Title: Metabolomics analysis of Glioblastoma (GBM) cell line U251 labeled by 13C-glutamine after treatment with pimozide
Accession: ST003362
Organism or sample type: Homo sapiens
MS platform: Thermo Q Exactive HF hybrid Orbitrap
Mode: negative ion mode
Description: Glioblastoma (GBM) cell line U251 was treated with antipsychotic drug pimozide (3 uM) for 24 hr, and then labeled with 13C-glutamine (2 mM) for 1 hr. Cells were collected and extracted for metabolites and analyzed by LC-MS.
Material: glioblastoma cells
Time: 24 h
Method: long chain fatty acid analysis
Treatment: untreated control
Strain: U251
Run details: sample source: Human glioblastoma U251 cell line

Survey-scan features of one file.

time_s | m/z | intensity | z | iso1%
773 | 353.232 | 1.7e5 | 1 | 26
773 | 419.277 | 9.1e4 | 1 | 32
773 | 608.377 | 8.2e4 | 1 | 57
774 | 375.277 | 1.6e5 | 1 | 24
774 | 391.306 | 9.4e4 | - | -
774 | 405.322 | 7.9e4 | - | -
774 | 361.260 | 1.4e5 | 1 | 23
774 | 365.270 | 8.9e4 | - | -
775 | 405.286 | 3.0e5 | 1 | 23
775 | 391.271 | 4.6e5 | 1 | 23
775 | 253.219 | 1.7e5 | 1 | 23
776 | 646.374 | 1.1e5 | 1 | 41
776 | 477.359 | 9.2e4 | 1 | 36
776 | 311.259 | 8.1e4 | - | -
776 | 682.252 | 1.4e5 | 1 | 38
776 | 285.244 | 1.4e5 | - | -
776 | 375.254 | 4.3e5 | 1 | 26
777 | 418.296 | 1.3e5 | - | -
777 | 301.218 | 1.2e5 | 1 | 24
777 | 341.270 | 5.0e5 | - | -
778 | 481.402 | 2.2e5 | 1 | 31
778 | 706.432 | 1.8e5 | 1 | 40
778 | 342.274 | 1.1e5 | - | -
778 | 537.365 | 8.0e4 | 1 | 30
778 | 303.197 | 2.3e5 | 1 | 22
779 | 490.331 | 1.3e5 | - | -
779 | 511.324 | 2.9e5 | - | -
779 | 269.212 | 1.7e5 | 1 | 20
779 | 552.367 | 1.2e5 | - | -
780 | 419.302 | 1.3e5 | - | -
780 | 536.307 | 1.4e5 | 1 | 28
780 | 407.121 | 8.3e4 | - | -
780 | 375.182 | 1.3e5 | 1 | 25
781 | 535.304 | 4.1e5 | - | -
781 | 532.342 | 1.4e5 | 1 | 32
781 | 447.275 | 1.8e5 | - | -
781 | 461.289 | 1.2e5 | 1 | 45
781 | 435.311 | 1.0e5 | 1 | 31
782 | 556.347 | 1.2e5 | 1 | 36
782 | 456.272 | 1.7e5 | - | -
782 | 360.268 | 8.3e4 | - | -
782 | 348.926 | 1.2e5 | - | -
783 | 419.320 | 1.3e5 | 1 | 30
783 | 367.298 | 1.4e5 | 1 | 21
783 | 396.928 | 7.8e4 | - | -
783 | 394.931 | 1.7e5 | - | -
783 | 419.278 | 7.9e4 | - | -
783 | 413.291 | 1.4e5 | - | -
783 | 390.937 | 1.2e5 | - | -
784 | 392.934 | 2.1e5 | - | -
784 | 399.276 | 1.8e5 | 1 | 26
784 | 534.320 | 1.1e5 | - | -
784 | 346.929 | 1.4e5 | - | -
784 | 255.176 | 2.2e5 | 1 | 21
784 | 387.276 | 1.5e5 | - | -
784 | 373.259 | 1.3e5 | - | -
784 | 275.202 | 1.2e5 | - | -
784 | 620.396 | 9.6e4 | 1 | 36
784 | 523.386 | 2.8e5 | 1 | 34
785 | 509.370 | 3.8e5 | 1 | 28
785 | 547.306 | 1.1e5 | 1 | 38
785 | 556.305 | 4.7e5 | 1 | 30
785 | 567.414 | 8.6e4 | - | -
785 | 419.302 | 3.5e5 | 1 | 23
785 | 433.318 | 2.6e5 | 1 | 27
785 | 295.228 | 2.4e5 | 1 | 21
785 | 301.218 | 2.3e5 | - | -
786 | 423.276 | 5.6e5 | 1 | 26
786 | 414.323 | 1.9e5 | 1 | 26
786 | 219.176 | 1.4e5 | 1 | 19
786 | 437.292 | 4.2e5 | 1 | 26
786 | 428.339 | 1.3e5 | - | -
786 | 372.277 | 1.3e5 | - | -
787 | 585.341 | 4.0e5 | - | -
787 | 731.341 | 8.6e4 | 1 | 44
787 | 438.266 | 8.0e4 | - | -
787 | 459.333 | 1.7e5 | - | -
788 | 356.130 | 1.5e5 | - | -
788 | 642.380 | 8.0e4 | - | -
788 | 255.197 | 3.5e5 | 1 | 17
788 | 586.346 | 1.3e5 | - | -
788 | 463.772 | 8.4e4 | - | -
788 | 330.130 | 8.1e4 | - | -
788 | 570.321 | 4.2e5 | - | -
788 | 393.231 | 3.0e5 | - | -
788 | 473.348 | 1.7e5 | - | -
788 | 423.008 | 8.2e4 | - | -
788 | 588.367 | 8.1e4 | - | -
788 | 641.537 | 7.7e4 | - | -
788 | 365.234 | 4.1e5 | 1 | 22
788 | 552.500 | 1.6e5 | 1 | 39
788 | 201.078 | 1.1e5 | - | -
788 | 467.305 | 9.4e4 | - | -
788 | 387.288 | 9.1e4 | - | -
788 | 478.331 | 1.3e5 | - | -
788 | 502.271 | 1.1e5 | - | -
788 | 381.301 | 9.0e4 | - | -
788 | 463.270 | 1.4e5 | - | -
788 | 360.268 | 1.4e5 | - | -
788 | 231.088 | 7.7e4 | - | -
